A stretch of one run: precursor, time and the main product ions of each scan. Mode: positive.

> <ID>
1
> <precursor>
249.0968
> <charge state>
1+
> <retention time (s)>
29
# ProductMz I(rel)
55.013 17
56.015 23
56.927 8
56.959 10
57.027 100
60.979 17
77.030 19
78.022 25
80.943 5
106.038 5
117.045 6
128.040 16
173.071 5

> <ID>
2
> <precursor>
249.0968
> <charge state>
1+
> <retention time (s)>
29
# ProductMz I(rel)
55.011 100
55.047 19
56.016 38
56.928 27
56.959 56
66.013 8
67.045 20
68.040 26
69.979 14
73.020 35
84.912 17
86.991 13
91.043 8
92.010 20
103.044 20
107.045 12
115.037 10
118.051 20
184.059 19
232.003 25

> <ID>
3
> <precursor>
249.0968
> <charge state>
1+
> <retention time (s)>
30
# ProductMz I(rel)
53.031 16
55.011 100
55.928 19
56.013 18
56.957 60
57.026 9
64.010 19
65.031 14
68.956 23
70.951 10
72.927 21
84.953 14
86.991 10
110.962 25
119.021 10
144.061 13
165.889 11

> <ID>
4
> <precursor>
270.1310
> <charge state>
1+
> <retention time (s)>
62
# ProductMz I(rel)
50.009 39
51.017 36
51.934 10
55.046 31
65.029 85
66.025 34
70.935 20
72.928 15
77.032 23
79.043 100
81.949 25
90.892 24
94.019 33
104.930 6
105.057 25
114.030 23
116.037 11
118.051 40
120.028 14
131.055 32
138.988 11
149.021 8
152.030 12
156.057 34
157.996 22
162.023 7
167.048 48
169.050 13
179.034 15
255.067 29

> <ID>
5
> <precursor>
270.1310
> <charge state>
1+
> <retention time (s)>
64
# ProductMz I(rel)
52.003 22
63.017 12
69.025 55
70.055 100
77.026 27
83.025 7
86.010 46
112.885 19
115.044 20
167.058 11
183.075 21

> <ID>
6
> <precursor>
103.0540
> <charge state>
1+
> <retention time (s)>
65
# ProductMz I(rel)
50.009 100
51.017 25
62.007 13
72.999 15
74.005 13

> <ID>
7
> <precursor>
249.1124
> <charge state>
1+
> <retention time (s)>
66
# ProductMz I(rel)
56.958 100
60.980 8
64.010 55
65.006 18
65.032 10
66.027 9
68.957 10
77.030 15
78.034 7
79.043 29
80.048 14
82.969 26
91.017 35
91.030 17
92.026 7
93.050 6
100.006 10
116.036 6
118.025 40
118.038 34
119.031 9
120.068 7
129.049 6
144.039 28
145.046 9
151.035 8
152.041 11
154.020 14
163.021 11
164.043 10
171.042 8
172.050 9
177.036 13
178.046 7
231.043 11
245.056 7

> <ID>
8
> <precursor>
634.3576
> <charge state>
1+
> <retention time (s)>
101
# ProductMz I(rel)
117.051 20
135.077 17
146.101 28
173.070 10
197.130 10
218.156 43
239.096 41
252.174 16
288.179 5
308.142 10
383.122 12
389.103 22
464.240 17
470.288 11
544.320 100
545.322 59
546.339 57

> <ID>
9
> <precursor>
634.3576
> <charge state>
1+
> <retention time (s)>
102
# ProductMz I(rel)
56.994 17
86.061 12
98.986 9
133.048 50
141.015 30
160.974 7
210.049 9
248.000 13
408.105 15
452.100 4
470.079 7
544.097 100
545.102 56

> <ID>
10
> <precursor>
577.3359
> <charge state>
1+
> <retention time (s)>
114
# ProductMz I(rel)
71.058 100
104.047 53
105.072 66
117.069 26
123.040 87
131.049 62
138.089 23
143.118 57
145.100 19
157.099 17
158.090 74
170.146 5
193.020 34
197.083 63
210.069 9
223.091 65
223.122 24
265.161 54
274.130 54
286.152 26
314.096 36
318.147 37
326.116 52
333.166 16
334.139 40
335.163 32
376.097 27
489.320 32

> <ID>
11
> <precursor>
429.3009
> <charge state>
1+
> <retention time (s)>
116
# ProductMz I(rel)
55.012 35
55.048 45
56.013 11
57.027 31
59.044 16
67.045 38
77.030 54
79.045 63
81.059 63
91.044 83
93.060 22
94.058 10
95.074 55
105.058 100
107.073 32
115.040 12
117.057 18
119.071 68
129.055 15
130.063 31
131.070 18
141.056 17
142.060 24
143.068 30
144.071 22
145.084 17
147.096 14
155.069 10
156.071 15
157.084 13
159.102 20
171.095 13
173.114 12
205.075 11
226.139 11
416.085 11

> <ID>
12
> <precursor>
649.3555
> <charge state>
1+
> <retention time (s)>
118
# ProductMz I(rel)
57.027 44
69.060 45
81.057 17
84.077 25
92.047 50
93.057 29
105.061 21
107.035 18
107.074 21
109.049 45
120.072 24
125.002 21
129.038 100
131.043 42
132.069 22
133.088 74
147.075 25
159.046 48
162.999 31
183.091 71
185.069 43
188.007 27
190.076 18
195.090 79
227.152 31
238.145 69
251.154 32
271.037 37
275.077 22
305.128 25
344.021 22
347.108 28
492.216 25
500.056 41
558.302 21
561.259 45

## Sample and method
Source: Antarctic bacteria
Instrument: Agilent QTOF
Medium: CGA
Treatment: lipopolysaccharide (LPS)
Study: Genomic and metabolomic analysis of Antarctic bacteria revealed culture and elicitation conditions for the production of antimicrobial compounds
